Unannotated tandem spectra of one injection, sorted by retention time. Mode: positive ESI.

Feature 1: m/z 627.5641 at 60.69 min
341.2632 100
311.1922 83
609.5389 48
385.2935 31
293.1462 26
387.2760 19
269.2394 16
297.2211 10
313.2819 10
315.1807 9

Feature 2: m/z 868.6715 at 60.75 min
183.9735 100
792.7139 43
810.5331 28
832.6249 12
630.7119 10
185.0498 10
186.0573 6
683.5715 6
850.9192 5
770.6135 5

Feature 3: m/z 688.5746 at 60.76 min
688.5804 100
671.5732 96
342.2747 62
349.3149 47
341.2308 38
405.3446 33
343.3481 32
670.6319 18
653.7171 18
265.1406 10

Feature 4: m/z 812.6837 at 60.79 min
184.0726 100
207.9973 73
605.5526 13
185.0773 12
120.9659 12
633.5525 10
146.9814 9
265.2716 8
627.5374 8
486.3404 7

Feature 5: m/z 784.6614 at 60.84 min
184.0727 100
264.2676 24
265.2704 19
185.0760 11
146.9812 9
393.3260 4
392.3243 4
252.2672 4
579.5317 4
253.2688 3

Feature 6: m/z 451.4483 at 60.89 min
397.3889 100
377.4365 11
359.3700 6
379.4214 3
209.0572 2
398.2865 2
251.1894 2

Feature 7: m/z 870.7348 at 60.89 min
184.0728 100
264.2677 26
265.2711 21
185.0764 19
186.0772 7
266.2746 5
632.6213 4
283.2805 3
124.9996 3
282.2786 3

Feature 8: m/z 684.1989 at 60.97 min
359.0276 100
341.0169 73
355.0691 66
221.0837 43
429.0876 40
225.0423 34
149.0445 33
285.0088 24
239.0942 18
299.0609 17

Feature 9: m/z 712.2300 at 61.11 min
695.8696 100
294.3690 80
440.4573 45
429.2961 39
668.6223 39
430.1453 38
678.4551 37
424.4366 32
300.3208 32
653.4530 31

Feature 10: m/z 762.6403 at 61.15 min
184.0437 100
655.7894 41
664.5114 27
364.2251 25
387.3176 18
494.4179 11
480.3231 11
702.5532 9
506.3093 6
543.4138 5

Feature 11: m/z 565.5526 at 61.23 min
309.3588 100
281.2847 60
547.4544 42
493.5330 26
325.3909 14
215.0701 12
548.7125 9
475.8859 9
323.3927 8
310.3080 6

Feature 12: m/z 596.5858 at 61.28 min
578.5662 100
313.3320 13
342.3001 9
579.5939 9
340.3354 8
314.3884 7
339.7103 7
257.1936 7
590.2037 6
508.2663 6

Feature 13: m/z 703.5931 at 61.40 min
703.5949 100
685.6342 52
364.2283 43
365.3527 25
391.3118 22
390.2514 17
686.3911 11
643.4382 11
313.2791 7
684.7797 6

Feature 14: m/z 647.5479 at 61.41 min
629.5117 100
342.3070 63
287.2077 53
288.1850 53
289.2243 45
343.3208 29
362.2443 23
341.2606 22
363.2971 19
361.2601 14

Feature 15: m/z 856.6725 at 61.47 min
183.9375 100
797.6427 65
796.5806 13
673.6796 5
838.7485 5
592.4979 4
504.3836 2

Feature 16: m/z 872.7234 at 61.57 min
264.2679 100
184.0727 72
252.2672 24
282.2781 8
124.9998 6
616.5969 6
504.7807 6
731.3782 5
92.1221 5
248.8249 5

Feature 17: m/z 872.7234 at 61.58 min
749.6520 100
854.6241 48
514.2956 47
515.5145 43
612.3423 42
828.5420 35
830.7051 33
508.5299 32
732.6165 28
608.6013 27

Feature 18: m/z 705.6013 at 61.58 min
313.2730 100
314.2762 89
184.0729 23
393.2939 14
392.2912 9
161.9975 6
678.5797 6
629.7180 6
230.1342 5
141.8769 5

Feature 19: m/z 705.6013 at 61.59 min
687.5735 100
617.6157 40
592.1228 39
663.3264 26
395.2929 21
590.2415 14
259.9570 12

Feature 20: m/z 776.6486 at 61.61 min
183.9831 100
392.3596 14
758.7195 4
383.2668 3
635.7012 3
533.4985 2
652.6567 2
678.5588 2
591.7157 2
767.3331 2

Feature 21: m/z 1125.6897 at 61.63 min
1011.5417 100
955.5206 85
1067.7062 30
899.3040 27
1012.1941 9
1107.8359 5
473.2664 4
984.7157 4
475.4152 4
843.5748 4

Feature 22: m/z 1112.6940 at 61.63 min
843.3902 100
899.4524 59
787.3290 52
955.5144 20
731.2653 18
675.2036 5
1011.5753 3

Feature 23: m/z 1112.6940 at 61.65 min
1011.6027 100
1067.6421 74
955.5408 43
899.4795 7
1012.4287 5
1068.3735 3

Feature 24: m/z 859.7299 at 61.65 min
184.0727 100
207.9973 73
120.9657 37
185.0765 25
186.0772 19
110.0210 7
674.5172 6
209.0018 5
124.9987 4
95.0855 4

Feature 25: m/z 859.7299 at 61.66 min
674.7487 100
841.6747 64
772.6976 54
506.4935 53
507.4164 32
466.4421 29
467.3453 29
697.6016 20
416.2869 20
508.5312 19

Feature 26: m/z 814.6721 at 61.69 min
652.7335 100
796.7914 100
771.6221 36
629.7498 32
651.7961 18
184.0161 16
797.5857 15
634.6681 13
673.5112 12
772.7407 10

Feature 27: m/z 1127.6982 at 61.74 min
957.6237 100
1013.6741 93
1012.7404 51
1069.0659 41
956.5438 40
901.5035 34
1109.9772 34
1067.9478 21
1011.8431 17
1109.1917 16

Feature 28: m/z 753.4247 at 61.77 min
392.3370 100
393.3187 97
694.6000 56
710.6278 49
365.2364 34
735.5947 34
364.3092 28
362.2642 26
361.3462 23
736.5060 22

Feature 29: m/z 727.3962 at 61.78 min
710.4641 100
351.3152 97
353.3964 49
352.2831 28
342.0892 24
335.3088 21
709.8218 19
708.9781 18
340.0928 14
443.1497 10

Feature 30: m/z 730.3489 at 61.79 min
339.2884 100
730.3498 55
367.3195 20
392.2912 17
184.0728 8
294.3148 4
364.2595 3
265.2520 2
619.1417 2
95.0853 2

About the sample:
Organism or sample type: Mus musculus
Mass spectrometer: LTQ Orbitrap Velos
This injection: method: LC-MS/MS lipidomics, positive mode, C18 150 mm; treatment: mock (PBS); material: brain cortex; strain: C57BL/6J; time: 2 days; extract: MPLEx chloroform/methanol, lipid phase
Data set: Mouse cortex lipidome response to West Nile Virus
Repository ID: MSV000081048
